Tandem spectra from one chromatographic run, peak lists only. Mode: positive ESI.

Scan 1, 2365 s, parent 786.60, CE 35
++++ (60-100%) | 505.54; 601.42; 502.49
+++ (25-60%) | 478.10; 521.14; 554.63
++ (5-25%) | 506.30; 476.72; 524.47; 462.54

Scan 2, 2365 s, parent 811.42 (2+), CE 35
++++ (60-100%) | 736.79
+++ (25-60%) | 680.24; 737.46; 788.50
++ (5-25%) | 1165.56; 722.83; 666.40; 680.99; 1164.60; 793.91

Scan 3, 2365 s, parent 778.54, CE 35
++++ (60-100%) | 500.44; 455.32; 553.69
+++ (25-60%) | 680.43; 375.85; 760.08; 518.45; 745.97; 306.41; 719.37

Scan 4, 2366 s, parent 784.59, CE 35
++++ (60-100%) | 520.52; 522.38; 504.50
+++ (25-60%) | 502.51
++ (5-25%) | 599.41; 601.45; 456.02; 671.64; 445.33
+ (0-5%) | 766.13

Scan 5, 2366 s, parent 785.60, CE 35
++++ (60-100%) | 503.55; 553.29; 520.23; 504.51; 523.73
+++ (25-60%) | 502.56; 521.21; 763.40; 767.44
++ (5-25%) | 548.51

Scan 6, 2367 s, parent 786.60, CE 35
++++ (60-100%) | 601.56; 524.31; 502.34; 505.50; 506.49
+++ (25-60%) | 666.15; 603.66; 554.19; 768.46; 645.33

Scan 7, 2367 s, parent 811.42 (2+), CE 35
++++ (60-100%) | 736.92
+++ (25-60%) | 680.37
++ (5-25%) | 788.53; 722.97; 666.28; 1165.49; 793.62; 1164.55; 737.90; 1222.47

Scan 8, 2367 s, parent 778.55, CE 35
++++ (60-100%) | 500.33; 518.29
+++ (25-60%) | 554.05; 455.25; 722.56
++ (5-25%) | 649.95; 472.90; 717.36; 442.39; 637.11

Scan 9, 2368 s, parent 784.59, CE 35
++++ (60-100%) | 502.41; 504.50
+++ (25-60%) | 520.53; 522.35
++ (5-25%) | 387.67; 268.27; 478.13; 601.74; 605.09; 599.46

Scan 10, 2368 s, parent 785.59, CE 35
++++ (60-100%) | 502.40; 503.49; 505.24; 521.29; 523.31; 520.39; 554.01
+++ (25-60%) | 366.97; 357.25; 476.65

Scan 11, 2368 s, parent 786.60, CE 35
++++ (60-100%) | 601.41
+++ (25-60%) | 553.78; 524.36; 505.70; 502.27
++ (5-25%) | 506.58; 603.51; 558.35; 737.04; 768.45

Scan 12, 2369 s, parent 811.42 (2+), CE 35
++++ (60-100%) | 736.75
+++ (25-60%) | 680.21; 737.47
++ (5-25%) | 680.94; 788.51; 1165.56; 666.23; 793.63; 722.79; 1222.51

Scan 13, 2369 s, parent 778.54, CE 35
++++ (60-100%) | 518.33; 455.29; 500.52; 553.71; 637.93
+++ (25-60%) | 558.70
++ (5-25%) | 678.49; 548.16; 478.88; 627.82

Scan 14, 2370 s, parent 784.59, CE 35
++++ (60-100%) | 504.26
+++ (25-60%) | 502.49; 520.18; 478.54; 725.41
++ (5-25%) | 599.49; 643.46; 766.30; 656.51; 387.18

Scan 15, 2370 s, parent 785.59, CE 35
++++ (60-100%) | 504.27; 522.34
+++ (25-60%) | 553.29; 502.42; 767.09; 505.19
++ (5-25%) | 521.39; 601.53; 520.59; 768.96

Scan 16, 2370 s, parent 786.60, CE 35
++++ (60-100%) | 502.50; 601.51; 478.41
+++ (25-60%) | 523.56; 658.01; 521.41; 522.41; 520.47; 524.51; 503.41

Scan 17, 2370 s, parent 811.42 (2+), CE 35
++++ (60-100%) | 736.74
+++ (25-60%) | 680.22; 737.50
++ (5-25%) | 1165.54; 788.31; 680.83; 723.01; 666.21; 793.67; 789.07

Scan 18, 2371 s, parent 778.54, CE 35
++++ (60-100%) | 553.93; 455.26; 500.34
+++ (25-60%) | 518.38; 502.44
++ (5-25%) | 595.50; 516.17; 649.32; 517.40; 719.27

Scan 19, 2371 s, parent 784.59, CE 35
++++ (60-100%) | 502.43; 504.35
+++ (25-60%) | 522.33; 520.23
++ (5-25%) | 643.55; 603.75; 601.51; 503.14
+ (0-5%) | 704.64; 444.62

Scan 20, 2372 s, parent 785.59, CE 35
++++ (60-100%) | 503.58; 504.57; 600.40
+++ (25-60%) | 502.36; 521.40; 505.37; 357.33; 687.13
++ (5-25%) | 574.67; 479.58

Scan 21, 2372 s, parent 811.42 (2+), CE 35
++++ (60-100%) | 736.76
+++ (25-60%) | 680.23; 737.49
++ (5-25%) | 788.43; 1165.47; 666.30; 681.00; 722.85; 794.02; 728.07

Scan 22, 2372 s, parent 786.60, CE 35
++++ (60-100%) | 504.41; 521.48; 502.19; 524.29; 645.63
+++ (25-60%) | 553.99; 522.34; 601.86; 695.31; 506.42

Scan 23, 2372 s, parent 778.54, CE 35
++++ (60-100%) | 500.49; 518.29
+++ (25-60%) | 719.44; 478.51; 455.27; 638.70
++ (5-25%) | 737.19; 595.50; 746.36; 637.07

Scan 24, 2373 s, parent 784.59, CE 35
++++ (60-100%) | 504.22
+++ (25-60%) | 502.44
++ (5-25%) | 599.44; 601.64; 520.40; 702.04; 766.26; 387.20; 319.40; 455.49

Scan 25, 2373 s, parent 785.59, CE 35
++++ (60-100%) | 504.35
+++ (25-60%) | 521.58; 505.36; 656.52; 749.14; 672.28; 501.98; 644.59; 645.32; 599.97

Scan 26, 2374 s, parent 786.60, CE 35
++++ (60-100%) | 502.42; 601.47
+++ (25-60%) | 504.21; 506.35; 554.03; 524.41
++ (5-25%) | 571.20; 630.27; 523.40; 688.50

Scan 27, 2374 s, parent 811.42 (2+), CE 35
++++ (60-100%) | 736.92
+++ (25-60%) | 680.25
++ (5-25%) | 1165.57; 681.00; 788.37; 793.66; 722.82; 666.19; 1164.66; 1222.60

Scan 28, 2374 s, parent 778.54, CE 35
++++ (60-100%) | 455.13; 500.43
+++ (25-60%) | 518.16; 744.03; 521.20; 722.61
++ (5-25%) | 665.94; 615.12; 261.55; 595.44

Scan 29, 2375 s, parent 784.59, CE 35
++++ (60-100%) | 504.37; 502.28
++ (5-25%) | 743.72; 522.40; 271.27; 520.21; 643.53; 599.22; 601.57; 766.40

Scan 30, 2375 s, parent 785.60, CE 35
++++ (60-100%) | 505.34; 504.41; 502.15; 521.51; 503.33
+++ (25-60%) | 319.38; 713.41; 657.38; 529.22; 672.06

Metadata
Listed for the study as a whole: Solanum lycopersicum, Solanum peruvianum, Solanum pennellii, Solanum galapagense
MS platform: LTQ-FT (Thermo Fisher Scientific)
Run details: cultivar: Furikoma; organism: Solanum lycopersicum; tissue: fruit
Study: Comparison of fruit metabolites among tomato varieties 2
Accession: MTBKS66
